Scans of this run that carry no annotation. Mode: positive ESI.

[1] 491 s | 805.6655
[59.0629] 9
[311.2982] 1
[413.2737] 22
[414.2689] 18
[415.2661] 7
[415.2855] 2
[620.6226] 1
[745.5322] 1
[805.6719] 100

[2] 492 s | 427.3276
[88.1128] 2
[102.1265] 2
[118.9174] 2
[124.9970] 2
[162.9459] 16
[185.1162] 19
[222.0192] 8
[240.0352] 2
[264.2654] 14
[297.2376] 4
[410.2783] 12
[418.3236] 20
[427.3264] 100

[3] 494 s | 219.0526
[54.9878] 5
[71.9547] 4
[98.9760] 100
[158.9972] 11
[159.0334] 29
[219.0496] 5

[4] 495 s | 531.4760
[85.1042] 1
[107.0492] 22
[149.0595] 37
[163.0775] 2
[163.1105] 5
[167.0701] 21
[203.1464] 2
[205.1216] 2
[219.1716] 2
[220.1818] 1
[235.1749] 3
[236.1723] 4
[359.3391] 3
[419.3539] 100
[475.4170] 71
[489.4694] 2
[514.2248] 8
[531.4687] 73

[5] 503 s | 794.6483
[184.0729] 5
[264.2674] 19
[477.3875] 6
[477.4004] 5
[479.3807] 5
[489.3705] 6
[494.3920] 9
[495.3798] 22
[497.3871] 69
[503.4093] 28
[521.3809] 100
[523.4046] 6
[523.4297] 6
[551.4609] 6
[575.5002] 66
[577.5191] 22
[603.5560] 10
[614.6280] 10
[616.6492] 10
[632.6247] 6
[653.5457] 8
[653.5822] 5
[699.2645] 5
[734.4377] 8
[734.5410] 13
[745.5935] 18
[759.6485] 36
[759.6862] 7

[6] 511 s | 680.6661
[59.0632] 5
[263.2332] 6
[265.2551] 6
[313.2736] 5
[381.2986] 40
[383.3146] 64
[407.3163] 69
[409.3282] 43
[435.3472] 15
[435.3673] 3
[463.3787] 7
[465.3905] 13
[491.4026] 3
[491.4203] 7
[493.4141] 14
[495.2446] 4
[495.2705] 4
[519.4288] 9
[547.4665] 21
[547.5029] 4
[547.5232] 6
[551.3218] 11
[575.5000] 100
[607.3767] 10
[607.3986] 9
[663.4462] 44
[663.5452] 7
[680.6658] 24

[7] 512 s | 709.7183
[88.1127] 43
[604.5939] 29
[622.5749] 25
[627.5186] 4
[664.4476] 17
[674.5867] 6
[709.7146] 100

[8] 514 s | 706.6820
[59.0619] 7
[100.1135] 2
[121.1002] 3
[135.1145] 3
[149.1331] 2
[257.2015] 3
[263.2332] 3
[407.3178] 11
[409.3296] 100
[411.3495] 4
[435.3450] 60
[463.3740] 23
[465.3955] 3
[489.3921] 75
[491.4148] 32
[493.4336] 2
[517.4269] 15
[519.4418] 97
[545.4597] 19
[573.4873] 54
[591.4952] 3
[629.5324] 8
[671.5596] 6
[688.6777] 3
[689.5171] 3
[689.5715] 30
[706.6799] 94

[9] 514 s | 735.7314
[88.1128] 23
[184.0724] 2
[262.2489] 2
[558.1567] 1
[579.5385] 1
[597.8151] 1
[612.6022] 4
[613.7626] 1
[616.1497] 2
[616.1987] 1
[617.1643] 1
[617.1894] 3
[618.1763] 3
[630.6163] 17
[639.1665] 1
[648.6250] 7
[653.5501] 2
[675.3018] 1
[676.2151] 1
[718.5526] 1
[735.7323] 100

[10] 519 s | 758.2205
[147.0651] 2
[184.0730] 1
[207.0314] 1
[221.0828] 3
[266.9981] 1
[281.0503] 16
[295.1015] 1
[326.9661] 2
[341.0172] 7
[355.0694] 5
[415.0349] 5
[429.0891] 8
[503.1022] 14
[741.1890] 1
[755.8021] 1
[758.2206] 100

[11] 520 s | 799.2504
[59.0608] 4
[59.0665] 5
[149.0247] 1
[150.0267] 2
[184.0711] 1
[391.2806] 6
[392.2879] 4
[498.4084] 1
[499.3872] 4
[517.4262] 1
[524.4069] 1
[525.4066] 6
[526.4233] 1
[579.5050] 2
[579.5203] 1
[580.5237] 1
[695.0905] 3
[736.1105] 1
[736.1537] 3
[737.4476] 2
[739.0889] 4
[739.1301] 1
[739.1638] 1
[739.4266] 1
[739.4573] 1
[781.4005] 1
[781.6708] 4
[799.2455] 100

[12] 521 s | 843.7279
[184.0720] 15
[826.6837] 1
[841.0525] 1
[843.7233] 100

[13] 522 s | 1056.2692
[223.0599] 1
[266.9967] 2
[281.0493] 3
[297.0856] 1
[341.0160] 4
[355.0706] 13
[371.0999] 15
[429.0898] 6
[445.1205] 9
[503.0854] 1
[503.1081] 1
[519.1458] 3
[593.1552] 1
[1052.8959] 1
[1056.2744] 100

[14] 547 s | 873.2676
[59.0619] 9
[59.0718] 1
[573.5015] 2
[575.4890] 6
[576.4781] 3
[601.3987] 3
[602.5121] 1
[856.6851] 2
[873.2701] 100

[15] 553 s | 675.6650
[360.3515] 50
[640.6270] 100
[658.6359] 4
[675.6644] 16

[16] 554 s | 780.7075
[88.1125] 20
[195.0117] 1
[222.0515] 2
[223.0488] 2
[389.3187] 2
[405.3177] 1
[463.2977] 2
[474.3292] 2
[475.3287] 4
[521.4547] 4
[523.4670] 1
[549.4814] 14
[577.5108] 9
[603.5375] 2
[627.5424] 2
[640.6188] 4
[679.6095] 2
[698.5950] 1
[715.5979] 2
[718.5746] 1
[721.4675] 1
[721.4818] 1
[745.6147] 23
[745.6576] 3
[763.6254] 2
[763.6678] 1
[778.2142] 2
[780.6980] 100

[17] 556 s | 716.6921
[59.0630] 20
[601.5158] 2
[616.1732] 1
[716.6906] 100

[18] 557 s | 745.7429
[88.0763] 2
[88.1126] 58
[463.3702] 1
[604.5422] 2
[679.6304] 1
[680.6124] 1
[685.6355] 1
[743.3279] 1
[743.3807] 1
[745.7430] 100

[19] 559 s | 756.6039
[184.0746] 1
[337.2415] 16
[397.2953] 2
[416.3053] 1
[603.5739] 1
[633.5463] 1
[636.5299] 2
[696.5859] 29
[700.5177] 1
[754.1765] 1
[756.6060] 100

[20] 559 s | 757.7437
[83.0866] 1
[100.1122] 23
[337.2385] 12
[338.2438] 9
[355.0667] 1
[398.2972] 2
[416.3157] 1
[503.1085] 1
[696.5796] 1
[696.6138] 1
[697.5446] 1
[697.5842] 24
[697.6380] 2
[755.3242] 2
[757.7394] 100

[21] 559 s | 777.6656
[59.0631] 8
[578.5144] 1
[616.2389] 1
[619.4989] 10
[641.6148] 1
[660.6713] 1
[717.5991] 1
[739.5654] 2
[760.6163] 5
[777.6658] 100

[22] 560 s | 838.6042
[419.2389] 15
[541.4280] 8
[543.4396] 36
[545.4531] 8
[547.4653] 4
[549.4963] 5
[551.5038] 5
[565.4813] 11
[576.5060] 4
[577.5246] 34
[595.4733] 20
[599.5039] 5
[623.4788] 3
[623.5150] 7
[653.5291] 5
[653.5644] 3
[761.5001] 27
[773.5133] 3
[773.5452] 25
[778.5881] 100
[778.6807] 3
[791.5323] 6
[791.5614] 13
[803.5975] 4
[803.6264] 4
[821.6563] 23
[821.7153] 4
[835.9973] 4

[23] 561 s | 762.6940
[135.1172] 2
[263.2369] 5
[463.3781] 46
[465.3940] 100
[467.4096] 11
[489.3943] 45
[491.4095] 44
[493.4245] 4
[517.4240] 42
[519.4398] 40
[521.4576] 4
[545.4557] 44
[547.4719] 56
[549.4888] 3
[573.4886] 15
[575.5024] 58
[601.5164] 31
[680.6187] 4
[727.6259] 4
[745.6339] 23
[760.2317] 3

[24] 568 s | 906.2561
[147.0650] 1
[207.0338] 1
[221.0846] 3
[266.9954] 1
[281.0509] 4
[295.1057] 1
[341.0195] 4
[355.0683] 12
[400.9926] 1
[415.0383] 2
[429.0883] 18
[503.1036] 1
[577.1287] 1
[820.6544] 1
[889.2238] 1
[889.2748] 1
[906.2556] 100

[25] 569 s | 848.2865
[147.0674] 1
[184.0662] 1
[207.0221] 1
[207.0311] 4
[221.0853] 8
[222.0814] 3
[223.0796] 4
[281.0539] 2
[283.0580] 1
[295.0994] 5
[296.1006] 4
[297.1011] 3
[369.1190] 9
[370.1180] 3
[371.1151] 5
[517.4191] 2
[518.1399] 1
[519.4248] 2
[575.5176] 1
[597.4937] 2
[723.3313] 1
[787.6674] 1
[813.7101] 1
[831.2338] 1
[831.2524] 4
[848.2944] 100

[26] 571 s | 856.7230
[59.0610] 2
[362.1536] 1
[521.2561] 1
[545.4439] 2
[761.4764] 4
[761.5087] 27
[771.6241] 2
[773.5369] 15
[773.5626] 8
[791.5088] 2
[791.5457] 15
[791.5922] 1
[791.6140] 2
[821.6060] 8
[839.6629] 11
[848.0357] 2
[856.7245] 100

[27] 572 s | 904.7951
[577.5146] 13
[589.5129] 4
[591.4955] 8
[591.5349] 3
[603.5015] 5
[603.5525] 4
[604.5195] 3
[605.4872] 3
[605.5042] 9
[605.5365] 5
[606.5844] 7
[607.5111] 3
[627.5141] 10
[631.5148] 6
[631.5397] 6
[633.5024] 3
[743.6031] 12
[743.6248] 7
[770.6130] 3
[819.6490] 64
[820.1044] 3
[844.6338] 3
[846.6550] 8
[846.6881] 5
[869.7641] 18
[872.7239] 3
[887.7406] 13
[904.7951] 100

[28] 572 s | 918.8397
[339.2928] 2
[545.4920] 2
[575.5153] 1
[577.5239] 3
[599.4928] 4
[600.5182] 2
[601.5166] 64
[602.5279] 7
[603.5355] 32
[604.5431] 2
[605.5399] 2
[617.5149] 5
[618.5176] 6
[619.5230] 13
[620.5353] 4
[621.5400] 4
[629.5398] 2
[645.5647] 1
[816.6561] 1
[823.4713] 1
[853.5152] 1
[858.7021] 2
[865.7632] 6
[883.5438] 1
[883.7704] 100
[900.7739] 1
[901.7778] 7
[901.8165] 1

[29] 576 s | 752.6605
[199.0718] 3
[241.0847] 7
[255.1374] 2
[279.1369] 1
[297.1482] 10
[353.2078] 10
[361.2696] 2
[409.2671] 1
[453.3965] 7
[465.3879] 2
[472.4255] 1
[479.4090] 7
[481.4265] 18
[493.4267] 13
[507.4380] 10
[509.4494] 6
[511.3798] 3
[521.4507] 7
[535.4727] 18
[549.4843] 11
[563.4806] 1
[563.5013] 3
[567.4426] 10
[623.5001] 39
[679.5688] 22
[735.4835] 2
[735.6209] 9
[752.6697] 100

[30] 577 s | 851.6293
[102.1275] 1
[548.3468] 2
[563.5283] 1
[571.5240] 1
[577.5255] 1
[578.5248] 3
[601.5231] 1
[769.6296] 100
[800.6403] 5
[816.6604] 10
[834.6116] 2
[848.9193] 1
[851.6357] 52

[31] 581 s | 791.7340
[263.2351] 4
[491.4091] 22
[492.4131] 39
[493.4241] 51
[494.4289] 85
[495.4385] 16
[496.4429] 27
[517.4251] 48
[518.4275] 88
[519.4402] 26
[520.4421] 47
[521.4561] 6
[522.4574] 13
[545.4539] 17
[546.4591] 38
[547.4688] 12
[548.4734] 29
[573.4836] 19
[574.4907] 55
[575.5012] 36
[576.5062] 100
[578.5219] 6
[601.5175] 4
[602.5193] 19
[604.5329] 13
[756.6537] 7
[774.6686] 35
[789.1692] 4

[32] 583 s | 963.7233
[88.1075] 1
[88.1157] 3
[291.2075] 1
[291.2320] 11
[291.2604] 1
[347.2532] 5
[581.4418] 1
[602.5539] 2
[655.4858] 10
[655.5121] 3
[821.6740] 6
[823.6859] 1
[868.4683] 2
[897.6909] 3
[963.7282] 100

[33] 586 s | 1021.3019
[59.0647] 3
[59.0723] 1
[847.7090] 3
[848.6707] 14
[848.6955] 7
[897.7053] 15
[897.7728] 12
[961.6127] 4
[1021.3063] 100

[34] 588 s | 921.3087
[221.0865] 8
[222.1118] 12
[281.0524] 6
[295.0907] 8
[369.1282] 12
[602.5082] 8
[604.5198] 7
[604.5363] 15
[605.5576] 11
[606.5377] 5
[606.5700] 7
[619.5227] 8
[620.5364] 36
[621.5333] 44
[622.5474] 9
[622.5845] 5
[624.5001] 11
[625.5048] 11
[626.5245] 7
[631.5547] 5
[632.5706] 5
[647.5717] 18
[886.8093] 15
[903.7584] 7
[904.7189] 11
[904.7474] 6
[904.7716] 8
[921.3134] 100

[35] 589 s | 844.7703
[262.2249] 4
[523.4648] 4
[543.4407] 4
[544.4464] 10
[545.4501] 33
[546.4586] 34
[547.4669] 91
[548.4751] 46
[549.4766] 50
[570.4597] 3
[571.4683] 11
[572.4776] 21
[573.4828] 48
[574.4871] 8
[575.4988] 17
[576.5052] 4
[577.5064] 4
[597.4880] 3
[598.4896] 19
[599.4957] 43
[600.5034] 11
[601.5101] 25
[602.5205] 4
[603.5255] 6
[627.5230] 5
[809.6930] 14
[827.7049] 100
[842.0286] 6

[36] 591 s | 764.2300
[102.1257] 7
[491.4114] 2
[493.4268] 4
[549.4823] 14
[579.5325] 14
[616.1792] 14
[617.1458] 6
[617.1875] 100

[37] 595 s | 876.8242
[60.0827] 2
[74.0982] 3
[100.1150] 3
[102.0991] 2
[102.1283] 100
[577.5151] 6
[594.4513] 2
[603.5339] 6
[619.5214] 2

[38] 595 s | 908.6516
[521.4577] 1
[543.4236] 1
[547.4781] 1
[567.4335] 2
[569.4475] 1
[623.4975] 1
[823.6727] 100
[826.6646] 1
[826.6901] 2
[826.7504] 1
[850.6947] 2
[864.6900] 1
[899.7213] 2
[908.6589] 61

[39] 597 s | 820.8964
[263.2357] 3
[519.4391] 21
[520.4434] 58
[521.4503] 88
[522.4586] 100
[523.4615] 99
[524.4736] 4
[525.4783] 4
[545.4561] 14
[546.4595] 46
[547.4638] 62
[548.4748] 44
[549.4780] 52
[550.4890] 4
[551.4940] 4
[573.4847] 8
[574.4901] 28
[575.4952] 46
[576.5060] 38
[577.5095] 51
[601.5168] 9
[602.5220] 40
[603.5249] 66
[604.5365] 6
[605.5399] 9
[785.6876] 7
[803.7026] 37
[818.1109] 6

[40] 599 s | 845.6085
[261.2213] 3
[262.2241] 2
[263.2371] 5
[264.2411] 2
[311.2579] 2
[337.2736] 2
[522.4591] 3
[545.4564] 28
[546.4595] 48
[547.4714] 74
[548.4741] 100
[549.4869] 16
[550.4915] 29
[571.4720] 11
[572.4755] 20
[573.4875] 48
[574.4900] 81
[575.5027] 4
[576.5051] 9
[599.5027] 31
[600.5069] 67
[601.5190] 16
[602.5215] 37
[628.5361] 2
[810.7043] 12
[827.7154] 2
[828.7141] 72
[843.0427] 6

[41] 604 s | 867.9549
[88.1150] 89
[88.1242] 20
[89.1169] 15
[89.1210] 20
[116.1412] 22
[116.1509] 11
[199.0862] 10
[399.2528] 21
[523.4495] 63
[563.8047] 86
[564.7986] 100
[565.8038] 24
[571.4731] 41
[597.5037] 34
[611.9002] 60
[799.7250] 20
[850.7003] 40
[853.7286] 51
[853.7468] 41

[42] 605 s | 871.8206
[243.2101] 3
[261.2217] 8
[262.2243] 4
[263.2364] 4
[313.2735] 3
[317.2473] 3
[337.2726] 4
[522.4598] 2
[547.4718] 3
[548.4749] 5
[550.4887] 4
[571.4708] 20
[572.4750] 36
[573.4862] 58
[574.4890] 89
[575.5012] 48
[576.5045] 80
[578.5171] 3
[597.4863] 37
[598.4896] 70
[599.5021] 30
[600.5046] 59
[601.5177] 6
[602.5201] 13
[626.5207] 5
[836.7198] 18
[854.7286] 100
[868.9672] 6

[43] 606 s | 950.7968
[88.1125] 3
[493.3945] 3
[495.4482] 1
[577.5151] 4
[601.5082] 3
[603.5257] 2
[603.5494] 4
[619.5175] 2
[628.5279] 2
[650.4866] 2
[651.5364] 3
[652.3886] 1
[652.5328] 1
[865.6872] 1
[865.7220] 6
[876.7241] 1
[933.7438] 3
[933.7955] 1
[950.7825] 100

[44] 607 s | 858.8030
[245.2252] 1
[261.2211] 2
[263.2348] 3
[299.2572] 1
[337.2742] 1
[535.4713] 1
[545.4529] 1
[547.4689] 1
[559.4711] 23
[561.4863] 100
[563.5015] 14
[571.4681] 2
[573.4861] 33
[575.5018] 6
[585.4877] 7
[587.5021] 33
[589.5137] 2
[599.5025] 60
[601.5191] 11
[615.5273] 1
[823.7171] 5
[841.7255] 40
[856.0140] 3

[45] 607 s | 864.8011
[88.1136] 36
[561.4883] 1
[577.5161] 2
[584.4697] 2
[599.5002] 1
[605.5417] 1
[622.4874] 2
[864.7920] 100

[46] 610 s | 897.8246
[269.2262] 5
[287.2364] 7
[311.2576] 5
[313.2644] 5
[339.2891] 7
[340.2926] 4
[549.4852] 12
[550.4897] 14
[573.4866] 5
[574.4935] 5
[575.5025] 59
[576.5065] 99
[597.4874] 31
[598.4897] 60
[599.5020] 32
[600.5057] 64
[601.5162] 23
[602.5214] 47
[603.5344] 5
[604.5358] 7
[623.4982] 11
[624.5042] 25
[625.5175] 15
[626.5217] 35
[652.5382] 7
[862.7272] 11
[880.7458] 100
[894.9161] 6

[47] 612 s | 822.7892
[239.2369] 2
[263.2361] 2
[264.2384] 2
[314.2754] 2
[520.4481] 5
[521.4545] 20
[522.4590] 44
[523.4666] 61
[524.4759] 62
[525.4781] 63
[547.4709] 26
[548.4755] 82
[549.4798] 100
[550.4898] 31
[551.4948] 34
[552.5046] 3
[553.5069] 4
[575.5002] 16
[576.5061] 51
[577.5107] 73
[578.5216] 18
[579.5255] 23
[603.5381] 2
[604.5363] 10
[605.5385] 16
[787.7082] 2
[805.7162] 8
[820.1141] 4

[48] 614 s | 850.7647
[521.4459] 1
[548.4685] 1
[549.4863] 5
[550.4900] 8
[551.4902] 11
[552.4931] 9
[553.5007] 5
[554.5028] 1
[573.4855] 1
[574.4941] 1
[574.5086] 1
[575.4927] 8
[575.5346] 1
[576.4963] 13
[577.5051] 13
[578.5119] 8
[579.5154] 5
[580.5445] 1
[602.5142] 1
[603.5183] 2
[604.5311] 4
[605.5353] 3
[607.5414] 1
[799.6346] 1
[815.6544] 1
[815.7529] 1
[833.7380] 5
[850.7623] 100

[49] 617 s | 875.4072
[263.2355] 4
[264.2392] 3
[550.4911] 3
[573.4878] 5
[574.4896] 20
[575.4950] 52
[576.5028] 87
[577.5090] 100
[578.5135] 79
[579.5226] 22
[580.5284] 11
[599.5037] 8
[600.5052] 36
[601.5087] 76
[602.5129] 64
[603.5251] 21
[604.5271] 14
[840.7404] 7
[857.7490] 14
[858.7529] 71
[872.9803] 3

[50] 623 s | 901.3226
[313.2756] 9
[340.2902] 6
[576.5219] 6
[577.5097] 14
[577.5353] 15
[578.5217] 78
[579.5215] 90
[580.5277] 38
[589.5190] 9
[596.8608] 15
[597.8578] 7
[599.4907] 8
[599.5255] 11
[600.4834] 6
[600.5124] 16
[601.5131] 100
[602.5223] 88
[603.5296] 32
[604.5322] 34
[605.5325] 6
[612.9050] 5
[626.5079] 11
[627.5225] 32
[628.5396] 26
[630.5573] 6
[883.7610] 32
[884.7629] 42
[901.3146] 29

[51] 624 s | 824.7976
[521.4526] 2
[522.4572] 5
[523.4673] 21
[524.4727] 53
[525.4783] 49
[549.4867] 20
[550.4895] 79
[551.4943] 100
[552.5038] 15
[553.5098] 20
[577.5195] 9
[578.5211] 37
[579.5238] 50
[581.5444] 2
[606.5527] 3
[607.5604] 3
[807.7300] 3

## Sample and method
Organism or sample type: Homo sapiens
Material: plasma
Study: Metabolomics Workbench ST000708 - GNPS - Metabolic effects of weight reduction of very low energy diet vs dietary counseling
